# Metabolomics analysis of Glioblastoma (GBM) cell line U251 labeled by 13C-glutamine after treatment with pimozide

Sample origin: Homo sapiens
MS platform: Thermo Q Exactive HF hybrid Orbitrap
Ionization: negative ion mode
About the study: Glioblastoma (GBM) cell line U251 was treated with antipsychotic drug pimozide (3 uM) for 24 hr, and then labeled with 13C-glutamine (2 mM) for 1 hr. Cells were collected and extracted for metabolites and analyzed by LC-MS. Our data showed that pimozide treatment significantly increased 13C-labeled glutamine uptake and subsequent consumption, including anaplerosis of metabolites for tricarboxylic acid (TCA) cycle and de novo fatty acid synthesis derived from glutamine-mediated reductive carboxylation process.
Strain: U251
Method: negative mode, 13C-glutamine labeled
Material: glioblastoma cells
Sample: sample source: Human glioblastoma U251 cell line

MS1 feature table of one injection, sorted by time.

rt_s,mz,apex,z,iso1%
381,322.929,2.7e5,-,-
381,247.039,5.3e5,-,-
381,165.034,2.6e5,-,-
381,244.093,4.2e5,-,-
381,416.960,2.4e5,-,-
381,357.133,1.3e5,-,-
381,96.969,9.7e5,-,-
381,179.056,6.1e5,-,-
381,138.056,2.7e5,-,-
381,219.033,1.4e5,-,-
382,135.019,3.8e5,-,-
382,166.051,5.5e5,-,-
382,128.999,2.2e5,-,-
382,335.796,7.4e5,-,-
382,299.819,4.5e5,-,-
382,612.148,3.0e5,-,-
382,377.086,1.9e5,-,-
382,242.999,3.4e5,-,-
382,170.847,3.0e5,-,-
382,366.885,2.9e5,-,-
382,243.944,2.3e5,-,-
382,333.799,7.7e5,-,-
382,297.822,6.9e5,-,-
382,278.910,2.7e5,-,-
382,380.944,2.3e5,-,-
382,293.010,1.4e5,-,-
382,169.834,9.6e5,-,-
382,414.964,6.4e5,-,-
382,284.955,5.5e5,-,-
382,290.904,5.3e5,-,-
382,267.015,3.0e5,-,-
382,356.882,1.4e5,-,-
383,256.093,1.2e6,-,-
383,234.920,2.8e5,-,-
383,611.145,1.0e6,-,-
383,364.889,2.2e5,-,-
383,265.020,2.1e5,-,-
383,416.921,1.9e5,-,-
383,320.977,4.7e5,-,-
383,320.932,4.5e5,-,-
